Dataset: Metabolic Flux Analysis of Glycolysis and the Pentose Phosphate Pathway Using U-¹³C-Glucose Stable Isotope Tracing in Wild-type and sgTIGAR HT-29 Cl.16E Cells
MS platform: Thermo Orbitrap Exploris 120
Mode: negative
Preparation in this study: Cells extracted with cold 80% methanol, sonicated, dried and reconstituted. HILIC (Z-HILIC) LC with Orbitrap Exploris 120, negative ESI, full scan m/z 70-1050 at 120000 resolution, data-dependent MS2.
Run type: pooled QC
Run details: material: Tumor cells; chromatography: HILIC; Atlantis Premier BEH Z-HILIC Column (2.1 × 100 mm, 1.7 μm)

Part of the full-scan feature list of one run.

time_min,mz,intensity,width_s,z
6.47,854.0453,3.2e4,3,-
6.47,966.0096,3.0e4,3,1
6.48,645.4854,3.0e4,2,-
6.49,654.0765,6.6e4,3,-
6.49,634.4910,3.8e4,2,-
6.50,929.2976,2.3e5,7,1
6.50,646.8821,1.5e5,6,-
6.50,630.9070,1.4e5,6,1
6.50,632.0941,1.3e5,4,1
6.50,668.8651,8.2e4,3,-
6.50,415.0171,7.6e4,6,-
6.50,652.8921,6.3e4,6,-
6.50,712.8999,4.8e4,6,-
6.50,662.8525,4.1e4,5,-
6.50,570.8878,3.7e4,6,-
6.50,728.8752,3.3e4,6,-
6.50,898.4566,3.3e4,1,-
6.50,567.1538,3.3e4,3,-
6.50,638.9007,2.9e4,3,-
6.51,405.0664,1.5e5,5,1
6.51,718.9447,1.4e5,3,1
6.51,740.9252,8.5e4,3,-
6.51,688.0064,8.0e4,2,1
6.51,586.8993,4.7e4,5,-
6.51,762.9066,4.3e4,4,-
6.51,709.9874,4.2e4,6,-
6.51,756.6532,4.1e4,5,-
6.51,450.9473,3.9e4,5,-
6.51,505.4592,3.8e4,3,-
6.52,696.9578,1.5e5,3,1
6.52,447.9579,1.1e5,3,-
6.52,406.9921,1.1e5,2,-
6.52,690.9177,7.9e4,5,-
6.52,561.8602,7.5e4,5,-
6.52,683.1654,6.9e4,4,-
6.52,622.9242,5.4e4,4,-
6.52,666.0269,5.4e4,5,-
6.52,640.8667,5.2e4,6,-
6.52,767.6418,5.2e4,5,-
6.52,786.3693,5.1e4,5,-
6.52,404.0702,4.6e4,4,-
6.52,523.9419,3.9e4,5,-
6.52,810.4938,3.6e4,3,-
6.52,567.8788,3.1e4,3,-
6.52,841.3588,3.0e4,3,-
6.52,442.9746,2.0e5,6,1
6.52,765.8951,1.9e5,4,2
6.52,424.9636,1.7e5,7,1
6.52,1048.8380,9.7e4,4,-
6.52,754.9057,9.5e4,3,2
6.52,1004.8808,8.4e4,4,-
6.52,996.8895,6.5e4,3,-
6.52,594.9252,6.5e4,5,-
6.52,775.3797,6.5e4,4,2
6.52,1017.3620,6.2e4,3,2
6.52,1039.8449,6.0e4,4,-
6.52,1026.5305,5.7e4,2,3
6.52,1027.8569,5.0e4,3,-
6.52,425.0015,4.5e4,2,-
6.52,818.3851,4.0e4,4,2
6.52,799.8677,3.2e4,5,-
6.52,909.8665,3.0e4,2,-
6.53,461.9242,2.7e5,6,1
6.53,602.9069,2.7e5,6,1
6.53,506.9267,2.4e5,5,1
6.53,1029.8581,2.1e5,4,2
6.53,989.4011,1.9e5,3,2
6.53,1040.8491,1.9e5,4,2
6.53,580.9289,1.8e5,5,-
6.53,512.9216,1.7e5,4,1
6.53,735.9290,1.1e5,4,1
6.53,801.8701,9.7e4,5,-
6.53,687.9998,9.3e4,4,1
6.53,506.9485,8.9e4,5,-
6.53,522.4063,5.9e4,3,-
6.53,764.3896,5.2e4,3,2
6.53,536.8797,5.1e4,5,-
6.53,538.8811,4.3e4,5,-
6.53,546.8907,4.2e4,3,-
6.53,849.8881,3.7e4,3,-
6.53,646.9414,3.6e4,4,-
6.53,820.8433,3.4e4,4,-
6.53,795.8636,3.4e4,4,-
6.53,829.3753,3.3e4,3,-
6.53,540.9055,3.2e4,4,-
6.53,559.8900,3.2e4,3,-
6.53,706.8943,3.1e4,6,-
6.53,633.9147,3.0e4,4,-
6.54,524.9167,2.7e5,3,1
6.54,410.9136,2.4e5,6,1
6.54,1018.8683,2.2e5,4,2
6.54,776.8868,2.1e5,4,1
6.54,1033.3614,2.1e5,4,2
6.54,484.9851,2.0e5,6,1
6.54,787.8757,1.9e5,5,2
6.54,523.9135,1.7e5,5,2
6.54,1043.8515,1.7e5,4,2
6.54,537.9066,1.6e5,5,1
6.54,522.9401,1.6e5,6,-
6.54,546.8650,1.4e5,3,-
